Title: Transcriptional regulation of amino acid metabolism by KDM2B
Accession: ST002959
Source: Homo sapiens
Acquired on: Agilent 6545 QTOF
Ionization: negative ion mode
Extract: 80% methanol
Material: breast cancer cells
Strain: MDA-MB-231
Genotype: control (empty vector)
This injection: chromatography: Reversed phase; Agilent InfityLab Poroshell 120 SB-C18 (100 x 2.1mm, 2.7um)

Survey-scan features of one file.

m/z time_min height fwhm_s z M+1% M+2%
284.7746 1.50 6.1e4 5 - - -
334.8432 1.50 6.0e4 5 - - -
294.8243 1.50 5.5e4 6 - - -
346.8173 1.50 5.4e4 4 - - -
384.7178 1.50 5.2e4 4 - - -
230.0471 1.50 5.1e4 3 - - -
540.8949 1.50 4.9e4 5 - - -
745.9701 1.50 4.8e4 5 - - -
696.0450 1.50 4.6e4 9 - - -
723.8310 1.50 4.3e4 4 - - -
337.0554 1.50 4.1e4 5 - - -
379.8771 1.50 4.1e4 3 - - -
318.8771 1.50 4.0e4 8 - - -
272.8426 1.51 3.4e5 4 - - -
266.8041 1.51 3.3e5 5 - - -
210.8417 1.51 3.3e5 5 - - -
189.0332 1.51 2.5e5 3 - - -
330.8017 1.51 1.9e5 4 - - -
220.8703 1.51 1.7e5 6 - - -
274.8869 1.51 1.6e5 4 - - -
228.9023 1.51 1.6e5 6 - - -
234.8941 1.51 1.3e5 5 - - -
276.8321 1.51 1.2e5 5 - - -
388.7594 1.51 1.1e5 4 - - -
98.9475 1.51 1.0e5 15 - - -
236.8655 1.51 9.1e4 6 - - -
280.8266 1.51 8.1e4 7 - - -
205.8391 1.51 6.7e4 8 - - -
390.7573 1.51 6.4e4 4 - - -
301.0177 1.51 6.3e4 4 - - -
743.9732 1.51 6.1e4 6 - - -
314.8350 1.51 5.4e4 7 - - -
617.9400 1.51 4.0e4 8 - - -
626.1158 1.51 3.9e4 3 - - -
302.8564 1.51 3.8e4 5 - - -
354.8490 1.51 3.8e4 6 - - -
215.0324 1.53 3.7e5 6 - - -
164.8349 1.53 3.4e5 5 - - -
231.0983 1.53 2.6e5 4 - - -
249.9710 1.53 2.3e5 4 - - -
